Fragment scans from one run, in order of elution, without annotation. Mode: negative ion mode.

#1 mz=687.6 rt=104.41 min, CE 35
m/z (Th) | relative abundance (%)
365.6 | 2
447.2 | 2
641.6 | 100
642.3 | 2
643.6 | 4
651.3 | 5
659.5 | 4
669.5 | 10
670.6 | 3

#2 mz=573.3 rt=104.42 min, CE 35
m/z (Th) | relative abundance (%)
519.4 | 100
555.5 | 4

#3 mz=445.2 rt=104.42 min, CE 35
m/z (Th) | relative abundance (%)
353.4 | 38
355.0 | 53
381.0 | 100
385.3 | 31
387.3 | 34
388.4 | 38
389.4 | 53
407.2 | 41
409.2 | 41
427.2 | 89

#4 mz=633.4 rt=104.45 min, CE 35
m/z (Th) | relative abundance (%)
453.5 | 32
454.4 | 100
598.4 | 23
616.6 | 2

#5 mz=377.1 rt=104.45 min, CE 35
m/z (Th) | relative abundance (%)
112.9 | 7
143.1 | 10
161.0 | 56
179.0 | 100
221.0 | 9
250.6 | 7
262.9 | 10
281.0 | 8
309.4 | 8
341.1 | 74

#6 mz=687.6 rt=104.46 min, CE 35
m/z (Th) | relative abundance (%)
547.3 | 2
561.5 | 2
593.4 | 3
619.3 | 2
641.7 | 100
649.4 | 3
651.2 | 3
669.1 | 3
687.6 | 3

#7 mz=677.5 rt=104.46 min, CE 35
m/z (Th) | relative abundance (%)
311.3 | 35
419.8 | 17
547.8 | 19
597.7 | 24
615.7 | 86
633.4 | 57
634.2 | 55
641.7 | 49
649.8 | 15
659.6 | 100

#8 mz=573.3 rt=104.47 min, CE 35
m/z (Th) | relative abundance (%)
387.5 | 2
511.5 | 3
519.5 | 100
529.4 | 3
554.7 | 3
555.6 | 8
559.6 | 2

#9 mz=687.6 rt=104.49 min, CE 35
m/z (Th) | relative abundance (%)
339.2 | 3
585.7 | 2
641.8 | 100
643.7 | 5
651.4 | 4
668.7 | 3
669.7 | 3

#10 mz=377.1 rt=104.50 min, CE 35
m/z (Th) | relative abundance (%)
119.0 | 10
161.0 | 71
179.0 | 100
221.1 | 10
250.5 | 8
262.7 | 9
280.7 | 11
328.0 | 9
341.2 | 95
359.3 | 15

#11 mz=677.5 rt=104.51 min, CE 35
m/z (Th) | relative abundance (%)
580.9 | 11
603.4 | 12
613.0 | 10
615.7 | 100
631.6 | 24
633.7 | 39
635.7 | 9
645.6 | 10
659.2 | 49
660.0 | 12

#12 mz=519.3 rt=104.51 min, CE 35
m/z (Th) | relative abundance (%)
265.1 | 16
463.4 | 5
465.5 | 5
475.4 | 34
476.5 | 13
501.5 | 100
502.5 | 34
503.5 | 46
504.5 | 13

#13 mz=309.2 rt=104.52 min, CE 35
m/z (Th) | relative abundance (%)
96.9 | 100
122.9 | 3
225.3 | 5
229.3 | 6
249.2 | 5
251.3 | 5
265.2 | 14
267.2 | 5
291.2 | 23
292.0 | 8

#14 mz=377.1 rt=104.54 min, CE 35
m/z (Th) | relative abundance (%)
160.9 | 70
179.0 | 100
215.0 | 17
221.0 | 16
250.9 | 9
309.3 | 25
332.5 | 13
333.3 | 14
341.1 | 77
359.4 | 13

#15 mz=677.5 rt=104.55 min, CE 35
m/z (Th) | relative abundance (%)
284.1 | 10
603.6 | 13
613.2 | 8
615.6 | 100
623.6 | 10
633.5 | 27
641.4 | 26
658.9 | 18
659.6 | 55
660.4 | 10

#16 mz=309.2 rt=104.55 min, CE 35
m/z (Th) | relative abundance (%)
96.8 | 100
122.9 | 5
219.1 | 3
237.3 | 6
252.1 | 4
252.7 | 4
265.3 | 18
281.2 | 7
291.1 | 24
309.2 | 11

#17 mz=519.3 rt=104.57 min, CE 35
m/z (Th) | relative abundance (%)
265.1 | 15
433.4 | 2
463.5 | 5
465.3 | 5
475.3 | 36
476.3 | 11
501.4 | 100
502.5 | 44
503.5 | 41
504.6 | 14

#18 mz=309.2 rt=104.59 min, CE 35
m/z (Th) | relative abundance (%)
96.9 | 100
206.4 | 4
247.3 | 7
265.5 | 8
267.2 | 4
280.6 | 4
281.3 | 8
291.3 | 19
293.2 | 5
309.2 | 5

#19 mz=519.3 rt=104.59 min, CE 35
m/z (Th) | relative abundance (%)
265.1 | 20
463.3 | 5
465.4 | 4
475.5 | 31
476.5 | 14
477.5 | 5
501.5 | 100
502.5 | 41
503.4 | 45
504.5 | 13

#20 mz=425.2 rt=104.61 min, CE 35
m/z (Th) | relative abundance (%)
173.0 | 14
277.4 | 12
353.5 | 24
363.5 | 32
379.2 | 19
381.3 | 24
397.6 | 16
405.5 | 14
406.6 | 14
407.4 | 100

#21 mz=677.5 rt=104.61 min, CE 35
m/z (Th) | relative abundance (%)
521.2 | 32
614.0 | 52
615.5 | 43
616.8 | 87
632.2 | 100
633.1 | 21
634.1 | 64
641.6 | 25
659.6 | 37
660.9 | 55

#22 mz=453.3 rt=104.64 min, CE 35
m/z (Th) | relative abundance (%)
407.4 | 100
435.3 | 9

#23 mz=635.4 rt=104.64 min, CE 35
m/z (Th) | relative abundance (%)
454.9 | 29
455.6 | 100
575.6 | 13
577.7 | 11
588.7 | 20
590.8 | 28
591.9 | 12
597.3 | 31
599.4 | 47
617.8 | 28

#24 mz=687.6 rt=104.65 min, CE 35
m/z (Th) | relative abundance (%)
404.2 | 2
414.5 | 5
608.7 | 3
616.6 | 3
624.1 | 3
641.8 | 9
642.8 | 100
644.7 | 8
645.7 | 2
670.6 | 14

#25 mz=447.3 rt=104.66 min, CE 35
m/z (Th) | relative abundance (%)
387.3 | 7
389.3 | 100
401.2 | 3
403.2 | 2
405.3 | 25
429.5 | 5
447.5 | 2

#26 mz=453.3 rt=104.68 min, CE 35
m/z (Th) | relative abundance (%)
406.3 | 2
407.3 | 100
408.6 | 2
434.7 | 3
435.3 | 3

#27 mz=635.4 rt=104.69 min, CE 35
m/z (Th) | relative abundance (%)
455.5 | 100
533.5 | 5
573.7 | 12
575.6 | 4
581.5 | 10
589.5 | 6
591.4 | 12
597.3 | 19
599.4 | 34
617.6 | 26

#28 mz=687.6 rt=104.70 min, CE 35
m/z (Th) | relative abundance (%)
429.1 | 8
434.4 | 2
580.7 | 5
628.7 | 4
641.4 | 7
642.6 | 100
659.4 | 2

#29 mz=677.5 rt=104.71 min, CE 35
m/z (Th) | relative abundance (%)
476.1 | 13
615.1 | 24
615.8 | 45
616.7 | 42
617.6 | 20
632.7 | 18
634.7 | 18
640.7 | 18
659.7 | 100
660.7 | 13

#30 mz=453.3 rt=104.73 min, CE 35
m/z (Th) | relative abundance (%)
407.3 | 100
408.5 | 3
435.0 | 8

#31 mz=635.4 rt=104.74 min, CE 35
m/z (Th) | relative abundance (%)
389.4 | 4
455.5 | 100
573.6 | 19
589.3 | 6
591.6 | 12
593.9 | 5
597.4 | 28
599.2 | 31
616.5 | 11
617.7 | 18

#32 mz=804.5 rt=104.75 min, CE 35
m/z (Th) | relative abundance (%)
474.2 | 3
612.4 | 2
685.8 | 3
712.7 | 3
736.8 | 2
741.7 | 5
758.4 | 100
785.9 | 10
786.9 | 3

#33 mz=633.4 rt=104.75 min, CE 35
m/z (Th) | relative abundance (%)
311.2 | 7
453.5 | 79
498.4 | 4
575.6 | 4
587.1 | 6
589.1 | 5
589.7 | 5
597.5 | 100
605.7 | 6
615.5 | 22

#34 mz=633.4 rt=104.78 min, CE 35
m/z (Th) | relative abundance (%)
311.4 | 3
453.4 | 100
579.0 | 5
588.5 | 4
589.5 | 8
597.3 | 46
597.9 | 4
605.4 | 4
614.5 | 7
615.5 | 10

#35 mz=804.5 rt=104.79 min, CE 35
m/z (Th) | relative abundance (%)
712.4 | 4
741.7 | 5
742.9 | 2
758.4 | 100
785.8 | 7
786.6 | 3

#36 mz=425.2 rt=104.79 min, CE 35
m/z (Th) | relative abundance (%)
353.3 | 36
362.9 | 8
363.6 | 22
371.5 | 8
379.5 | 12
381.2 | 14
389.1 | 13
395.5 | 11
397.4 | 17
407.5 | 100

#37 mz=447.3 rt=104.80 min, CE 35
m/z (Th) | relative abundance (%)
379.0 | 2
387.5 | 3
389.5 | 100
405.4 | 22
417.3 | 2
429.4 | 4

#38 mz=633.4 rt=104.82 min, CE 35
m/z (Th) | relative abundance (%)
339.5 | 3
453.5 | 100
480.0 | 2
589.6 | 4
597.4 | 24
615.9 | 3

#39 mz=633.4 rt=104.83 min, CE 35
m/z (Th) | relative abundance (%)
200.1 | 7
378.6 | 4
453.4 | 28
454.4 | 100
547.5 | 9
550.2 | 4
580.5 | 7
596.3 | 5
598.4 | 43
615.6 | 12

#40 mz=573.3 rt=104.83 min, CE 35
m/z (Th) | relative abundance (%)
519.6 | 100
529.4 | 4
555.5 | 7

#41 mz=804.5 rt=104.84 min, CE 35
m/z (Th) | relative abundance (%)
712.5 | 4
742.2 | 2
757.9 | 12
758.5 | 100
759.8 | 2
785.9 | 7
786.9 | 3

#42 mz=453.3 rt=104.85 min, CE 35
m/z (Th) | relative abundance (%)
407.4 | 100
435.2 | 7

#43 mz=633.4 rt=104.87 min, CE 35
m/z (Th) | relative abundance (%)
453.4 | 19
454.5 | 100
544.3 | 3
571.8 | 3
573.7 | 3
574.6 | 4
590.1 | 9
598.4 | 27
615.5 | 9

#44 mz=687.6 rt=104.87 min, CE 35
m/z (Th) | relative abundance (%)
279.4 | 3
595.4 | 2
633.3 | 2
641.7 | 100
642.4 | 3
643.4 | 5
651.4 | 2
668.9 | 2
669.6 | 4
671.4 | 3

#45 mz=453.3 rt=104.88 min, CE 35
m/z (Th) | relative abundance (%)
407.3 | 100
435.1 | 6

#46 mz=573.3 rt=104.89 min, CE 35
m/z (Th) | relative abundance (%)
519.5 | 100
555.5 | 5

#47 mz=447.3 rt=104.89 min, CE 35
m/z (Th) | relative abundance (%)
387.4 | 3
389.4 | 100
405.3 | 21
411.4 | 2
429.4 | 4

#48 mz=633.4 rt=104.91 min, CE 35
m/z (Th) | relative abundance (%)
453.4 | 45
454.5 | 100
547.2 | 2
564.4 | 2
588.1 | 2
589.9 | 3
598.5 | 22
615.7 | 2
616.7 | 6

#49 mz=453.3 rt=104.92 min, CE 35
m/z (Th) | relative abundance (%)
391.5 | 2
407.3 | 100
435.0 | 6

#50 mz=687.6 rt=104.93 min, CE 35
m/z (Th) | relative abundance (%)
391.4 | 4
637.4 | 3
641.7 | 100
651.2 | 2
669.5 | 4
687.8 | 3

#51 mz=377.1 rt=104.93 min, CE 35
m/z (Th) | relative abundance (%)
142.9 | 9
161.1 | 76
178.9 | 100
221.1 | 8
250.9 | 18
262.9 | 21
309.3 | 20
332.4 | 11
341.1 | 73
359.4 | 22

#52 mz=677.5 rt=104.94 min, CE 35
m/z (Th) | relative abundance (%)
277.1 | 9
479.6 | 10
589.8 | 10
593.4 | 12
605.3 | 13
615.7 | 92
631.9 | 10
633.8 | 52
641.6 | 12
659.6 | 100

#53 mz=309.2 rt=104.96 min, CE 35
m/z (Th) | relative abundance (%)
96.8 | 100
122.9 | 7
169.9 | 4
221.3 | 3
249.4 | 4
265.3 | 7
279.4 | 2
291.2 | 9
309.3 | 7

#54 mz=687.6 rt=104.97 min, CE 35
m/z (Th) | relative abundance (%)
273.4 | 2
619.0 | 2
641.7 | 100
643.7 | 3
651.5 | 2
669.5 | 2

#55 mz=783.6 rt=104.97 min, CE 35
m/z (Th) | relative abundance (%)
397.2 | 52
438.3 | 29
709.7 | 49
715.8 | 35
721.1 | 40
730.1 | 40
737.2 | 45
747.2 | 67
765.0 | 100
765.8 | 35

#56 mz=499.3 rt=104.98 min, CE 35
m/z (Th) | relative abundance (%)
221.2 | 31
235.2 | 54
263.3 | 23
275.2 | 100
289.2 | 31
367.4 | 19
415.4 | 28
439.6 | 21
480.7 | 32
481.6 | 32

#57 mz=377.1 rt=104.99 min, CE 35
m/z (Th) | relative abundance (%)
143.0 | 29
161.0 | 94
178.4 | 17
179.1 | 100
250.9 | 17
262.9 | 21
309.2 | 36
333.2 | 15
340.5 | 21
341.2 | 89

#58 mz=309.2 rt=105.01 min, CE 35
m/z (Th) | relative abundance (%)
96.9 | 100
122.9 | 6
180.9 | 2
237.4 | 3
262.9 | 2
281.5 | 3
291.3 | 7
309.3 | 9

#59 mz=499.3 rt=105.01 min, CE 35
m/z (Th) | relative abundance (%)
235.2 | 100
255.2 | 36
275.3 | 27
289.4 | 79
327.3 | 27
439.6 | 31
455.5 | 63
471.2 | 28
480.5 | 37
481.5 | 43

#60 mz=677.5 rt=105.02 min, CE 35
m/z (Th) | relative abundance (%)
491.7 | 19
591.7 | 27
605.5 | 19
613.4 | 20
615.7 | 85
631.5 | 56
633.3 | 35
645.5 | 22
659.6 | 100
661.1 | 19

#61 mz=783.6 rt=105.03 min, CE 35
m/z (Th) | relative abundance (%)
579.5 | 30
605.6 | 23
723.5 | 27
729.8 | 100
737.5 | 25
738.3 | 41
739.7 | 29
747.5 | 93
761.7 | 46
765.5 | 97

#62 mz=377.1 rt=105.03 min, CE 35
m/z (Th) | relative abundance (%)
113.0 | 12
161.0 | 63
179.0 | 100
221.1 | 10
251.0 | 21
280.7 | 14
309.3 | 25
341.1 | 84
358.3 | 11
359.3 | 17

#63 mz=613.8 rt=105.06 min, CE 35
m/z (Th) | relative abundance (%)
551.1 | 100

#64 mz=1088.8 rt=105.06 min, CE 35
m/z (Th) | relative abundance (%)
956.7 | 100

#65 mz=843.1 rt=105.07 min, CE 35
m/z (Th) | relative abundance (%)
589.3 | 76
799.5 | 100

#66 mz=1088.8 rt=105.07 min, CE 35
m/z (Th) | relative abundance (%)
758.6 | 48
863.5 | 17
1043.0 | 14
1043.8 | 100
1074.3 | 52

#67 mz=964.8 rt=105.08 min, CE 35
m/z (Th) | relative abundance (%)
469.8 | 32
613.8 | 12
708.7 | 16
770.7 | 66
874.8 | 11
903.1 | 20
904.7 | 100
964.7 | 29

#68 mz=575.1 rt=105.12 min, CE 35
m/z (Th) | relative abundance (%)
457.2 | 2
501.1 | 20
519.2 | 5
531.1 | 100

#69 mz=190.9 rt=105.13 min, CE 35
m/z (Th) | relative abundance (%)
146.8 | 100

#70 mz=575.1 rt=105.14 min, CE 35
m/z (Th) | relative abundance (%)
458.2 | 3
501.2 | 11
502.1 | 20
502.9 | 5
519.3 | 2
529.7 | 5
531.1 | 78
532.1 | 100
533.0 | 3
534.3 | 4

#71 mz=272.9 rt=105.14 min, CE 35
m/z (Th) | relative abundance (%)
229.0 | 100

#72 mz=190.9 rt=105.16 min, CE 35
m/z (Th) | relative abundance (%)
146.8 | 100

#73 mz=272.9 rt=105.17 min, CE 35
m/z (Th) | relative abundance (%)
228.9 | 100

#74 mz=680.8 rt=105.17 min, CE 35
m/z (Th) | relative abundance (%)
562.7 | 57
574.7 | 34
592.9 | 61
602.8 | 78
604.7 | 67
620.8 | 53
622.5 | 35
634.8 | 100
636.5 | 71
651.9 | 33

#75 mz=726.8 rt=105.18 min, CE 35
m/z (Th) | relative abundance (%)
602.6 | 38
620.7 | 36
622.6 | 20
634.7 | 31
650.5 | 37
652.7 | 25
678.7 | 65
680.1 | 31
680.7 | 100
682.3 | 35

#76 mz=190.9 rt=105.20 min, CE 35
m/z (Th) | relative abundance (%)
146.9 | 100

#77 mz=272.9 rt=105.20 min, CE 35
m/z (Th) | relative abundance (%)
228.9 | 100

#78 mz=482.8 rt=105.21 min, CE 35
m/z (Th) | relative abundance (%)
190.9 | 7
292.9 | 7
336.3 | 9
336.9 | 100
436.6 | 13
438.1 | 5
438.9 | 17
460.0 | 5
465.0 | 14
467.4 | 7

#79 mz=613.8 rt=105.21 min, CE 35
m/z (Th) | relative abundance (%)
539.7 | 24
551.8 | 30
567.5 | 42
569.2 | 79
570.0 | 100
575.8 | 26
584.0 | 26
590.6 | 39
592.5 | 24
598.8 | 38

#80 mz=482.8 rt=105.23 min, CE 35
m/z (Th) | relative abundance (%)
190.8 | 8
336.7 | 100
436.9 | 5
438.1 | 7
438.9 | 8
451.5 | 5
452.8 | 10
454.0 | 5
458.2 | 6
459.0 | 5

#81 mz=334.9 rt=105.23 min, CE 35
m/z (Th) | relative abundance (%)
144.9 | 4
146.9 | 6
188.9 | 33
191.0 | 34
228.9 | 2
260.9 | 5
272.9 | 10
275.1 | 10
288.9 | 8
290.8 | 100

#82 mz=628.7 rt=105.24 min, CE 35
m/z (Th) | relative abundance (%)
336.9 | 29
482.6 | 100
540.8 | 7
574.9 | 10
582.9 | 14
583.8 | 10
584.7 | 30
605.2 | 19
610.1 | 8
611.0 | 8

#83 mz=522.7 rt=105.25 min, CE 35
m/z (Th) | relative abundance (%)
332.8 | 3
376.9 | 20
432.9 | 3
448.8 | 100
466.4 | 7
476.7 | 16
478.8 | 99
494.7 | 2

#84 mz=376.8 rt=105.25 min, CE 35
m/z (Th) | relative abundance (%)
332.8 | 100

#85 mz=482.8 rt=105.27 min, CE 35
m/z (Th) | relative abundance (%)
190.9 | 7
292.9 | 3
336.8 | 100
436.9 | 3
438.7 | 13
460.4 | 3

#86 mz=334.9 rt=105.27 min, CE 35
m/z (Th) | relative abundance (%)
144.9 | 6
146.9 | 5
188.9 | 37
190.9 | 41
261.0 | 4
273.0 | 9
275.1 | 10
288.9 | 5
290.8 | 100
304.9 | 3

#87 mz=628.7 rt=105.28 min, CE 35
m/z (Th) | relative abundance (%)
336.9 | 22
482.8 | 100
554.7 | 12
581.7 | 12
582.9 | 24
584.0 | 12
584.8 | 18
598.9 | 11
604.6 | 15
610.4 | 10

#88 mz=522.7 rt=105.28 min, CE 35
m/z (Th) | relative abundance (%)
332.9 | 3
376.9 | 21
448.8 | 93
460.6 | 3
466.6 | 4
476.8 | 12
478.7 | 100
494.3 | 2

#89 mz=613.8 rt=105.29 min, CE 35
m/z (Th) | relative abundance (%)
507.9 | 35
523.7 | 85
539.7 | 21
567.8 | 22
568.8 | 26
569.8 | 100
570.7 | 57
590.7 | 21
595.4 | 37
613.7 | 19

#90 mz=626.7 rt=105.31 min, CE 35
m/z (Th) | relative abundance (%)
336.8 | 25
482.7 | 100
554.7 | 8
582.6 | 12
583.7 | 11
584.8 | 19
597.4 | 15
605.9 | 17
610.9 | 10
619.5 | 8

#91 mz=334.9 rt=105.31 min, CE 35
m/z (Th) | relative abundance (%)
144.9 | 9
146.8 | 6
188.9 | 44
191.0 | 44
261.0 | 5
273.0 | 7
275.0 | 8
288.8 | 4
290.8 | 100
308.7 | 2

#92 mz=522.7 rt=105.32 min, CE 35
m/z (Th) | relative abundance (%)
332.8 | 2
376.9 | 16
432.6 | 4
434.6 | 3
448.8 | 100
464.7 | 2
466.5 | 4
476.8 | 15
478.7 | 98
479.8 | 2

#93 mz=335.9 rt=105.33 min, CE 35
m/z (Th) | relative abundance (%)
145.9 | 5
188.9 | 5
189.8 | 46
190.9 | 26
191.9 | 4
262.0 | 14
275.1 | 7
291.2 | 21
291.9 | 100
317.9 | 6

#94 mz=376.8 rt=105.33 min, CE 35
m/z (Th) | relative abundance (%)
288.8 | 3
332.7 | 100
346.9 | 3
358.9 | 2

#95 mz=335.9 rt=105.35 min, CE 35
m/z (Th) | relative abundance (%)
145.9 | 4
188.9 | 4
189.9 | 49
190.8 | 21
261.9 | 17
275.0 | 8
289.9 | 4
291.2 | 17
291.8 | 100
317.7 | 5

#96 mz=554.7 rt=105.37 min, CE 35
m/z (Th) | relative abundance (%)
364.9 | 3
408.9 | 29
466.6 | 3
480.7 | 100
498.5 | 7
509.0 | 4
510.2 | 4
510.9 | 12
532.1 | 3
536.7 | 7

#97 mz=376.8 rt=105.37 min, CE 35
m/z (Th) | relative abundance (%)
288.8 | 2
331.4 | 2
332.9 | 100
347.0 | 3

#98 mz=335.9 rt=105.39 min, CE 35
m/z (Th) | relative abundance (%)
146.0 | 3
189.8 | 37
190.9 | 18
191.9 | 3
261.9 | 13
275.1 | 3
291.8 | 100
309.0 | 2
317.7 | 4

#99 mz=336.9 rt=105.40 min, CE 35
m/z (Th) | relative abundance (%)
146.8 | 11
147.9 | 11
190.9 | 99
191.9 | 80
263.1 | 7
263.9 | 6
292.0 | 4
293.0 | 43
293.9 | 100
319.8 | 12

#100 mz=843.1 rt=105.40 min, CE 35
m/z (Th) | relative abundance (%)
697.6 | 45
752.6 | 58
753.6 | 100
766.7 | 33
769.5 | 37
796.6 | 91
797.6 | 35
799.5 | 43
819.5 | 39
820.6 | 61

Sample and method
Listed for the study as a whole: food metagenome, blank sample
MS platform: LTQ-FT (Thermo Fisher Scientific)
This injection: food: Honey; organism: food metagenome
Study: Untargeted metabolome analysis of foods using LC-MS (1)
